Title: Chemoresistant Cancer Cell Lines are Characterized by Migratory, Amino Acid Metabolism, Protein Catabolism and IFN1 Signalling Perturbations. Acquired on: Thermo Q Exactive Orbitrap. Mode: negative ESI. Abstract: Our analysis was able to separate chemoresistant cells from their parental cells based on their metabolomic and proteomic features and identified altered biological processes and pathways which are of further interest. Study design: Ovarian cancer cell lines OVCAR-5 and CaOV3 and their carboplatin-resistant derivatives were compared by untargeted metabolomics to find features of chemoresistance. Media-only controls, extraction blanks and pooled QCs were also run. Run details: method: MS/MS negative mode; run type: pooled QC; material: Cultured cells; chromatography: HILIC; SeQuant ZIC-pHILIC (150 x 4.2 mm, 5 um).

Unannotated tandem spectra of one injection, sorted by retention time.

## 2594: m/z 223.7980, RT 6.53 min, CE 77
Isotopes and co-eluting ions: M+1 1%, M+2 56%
50-100% | 123.902, 125.900
0-10% | 127.897, 223.798

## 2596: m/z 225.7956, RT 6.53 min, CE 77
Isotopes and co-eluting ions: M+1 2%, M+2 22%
50-100% | 125.900
10-50% | 123.902, 127.897
0-10% | 225.796

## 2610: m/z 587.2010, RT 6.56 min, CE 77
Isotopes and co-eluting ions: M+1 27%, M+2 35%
50-100% | 134.865
10-50% | 92.065, 132.868
0-10% | 114.936, 116.934

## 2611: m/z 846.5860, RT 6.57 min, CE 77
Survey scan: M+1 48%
50-100% | 78.959, 281.248
10-50% | 125.001
0-10% | 92.066, 114.936, 152.995, 282.251

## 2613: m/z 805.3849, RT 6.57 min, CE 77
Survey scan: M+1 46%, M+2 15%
50-100% | 78.959, 79.957, 353.048
10-50% | 93.034, 281.248
0-10% | 71.014, 80.965, 96.960, 195.045, 253.217, 255.232, 267.233, 354.052, 500.247

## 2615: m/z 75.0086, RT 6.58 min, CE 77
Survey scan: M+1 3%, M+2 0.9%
50-100% | 75.009
10-50% | 71.552

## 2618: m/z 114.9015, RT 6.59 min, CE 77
50-100% | 114.901
0-10% | 58.080, 92.066, 97.931

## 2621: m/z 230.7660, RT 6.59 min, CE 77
50-100% | 132.868

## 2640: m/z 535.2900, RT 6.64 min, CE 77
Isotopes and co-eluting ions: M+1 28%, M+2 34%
50-100% | 82.954
10-50% | 66.959
0-10% | 92.070

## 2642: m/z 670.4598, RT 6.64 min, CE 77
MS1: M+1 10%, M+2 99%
50-100% | 92.068, 114.936
10-50% | 78.959, 116.934, 123.902, 203.868, 205.867, 212.834, 214.832
0-10% | 99.964, 125.900, 212.853, 308.727, 507.767, 601.055, 626.262

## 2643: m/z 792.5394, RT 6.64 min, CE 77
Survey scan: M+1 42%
50-100% | 78.959
10-50% | 253.216, 255.232
0-10% | 125.001, 227.200, 281.250

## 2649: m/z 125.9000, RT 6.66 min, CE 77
50-100% | 125.899
0-10% | 54.971, 92.066

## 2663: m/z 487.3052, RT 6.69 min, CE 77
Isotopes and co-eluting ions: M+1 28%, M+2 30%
50-100% | 114.936
10-50% | 116.934, 123.902, 203.868, 205.866, 212.835
0-10% | 92.070, 125.899, 214.831, 292.801, 294.799, 301.767

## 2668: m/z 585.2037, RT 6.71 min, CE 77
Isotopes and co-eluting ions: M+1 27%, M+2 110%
50-100% | 132.868
10-50% | 114.936, 116.934
0-10% | 78.959, 92.067, 134.865, 205.867

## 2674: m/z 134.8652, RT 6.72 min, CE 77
50-100% | 134.865
0-10% | 81.036, 92.066

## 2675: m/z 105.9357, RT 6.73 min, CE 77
50-100% | 105.936
0-10% | 50.931, 77.001, 89.915

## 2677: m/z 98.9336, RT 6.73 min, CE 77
50-100% | 98.934
0-10% | 59.011, 60.993, 62.930, 80.923, 85.978, 91.939, 92.069

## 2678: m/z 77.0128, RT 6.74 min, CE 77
50-100% | 59.967, 67.776, 77.013
10-50% | 51.599, 53.549, 53.725, 55.270, 56.457, 68.646, 75.427, 75.485

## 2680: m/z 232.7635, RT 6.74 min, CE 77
50-100% | 132.868, 134.865

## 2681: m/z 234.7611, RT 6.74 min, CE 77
50-100% | 134.865
10-50% | 132.868, 136.863

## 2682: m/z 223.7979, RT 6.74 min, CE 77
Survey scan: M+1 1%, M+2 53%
50-100% | 123.902, 125.900
0-10% | 127.897, 223.798

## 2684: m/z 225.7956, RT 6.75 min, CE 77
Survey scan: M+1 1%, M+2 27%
50-100% | 125.900
10-50% | 123.902, 127.897
0-10% | 83.050, 225.796

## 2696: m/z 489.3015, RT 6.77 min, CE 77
50-100% | 114.936
10-50% | 116.934, 123.902, 203.868, 205.867, 212.834
0-10% | 125.900, 214.832, 292.801, 301.767, 303.765

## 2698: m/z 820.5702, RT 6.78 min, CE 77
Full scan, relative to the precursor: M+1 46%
50-100% | 78.959
10-50% | 125.001, 255.233, 281.248
0-10% | 92.067, 282.251

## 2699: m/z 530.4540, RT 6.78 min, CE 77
50-100% | 92.066, 132.868, 134.865
10-50% | 66.010, 136.862

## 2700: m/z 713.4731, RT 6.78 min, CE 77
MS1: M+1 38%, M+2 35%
50-100% | 92.064, 92.070
10-50% | 78.959, 220.201, 283.994, 501.409

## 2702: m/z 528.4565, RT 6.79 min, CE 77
50-100% | 132.868, 134.865
10-50% | 78.959, 81.034, 112.127, 425.679, 433.314, 451.329

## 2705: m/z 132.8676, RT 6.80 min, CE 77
50-100% | 132.868

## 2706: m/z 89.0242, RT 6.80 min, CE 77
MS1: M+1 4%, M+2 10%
50-100% | 89.024
0-10% | 51.778, 52.101, 59.412, 60.536, 66.226, 73.411

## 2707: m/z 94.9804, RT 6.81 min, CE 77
50-100% | 76.970
10-50% | 94.980
0-10% | 75.962, 77.969
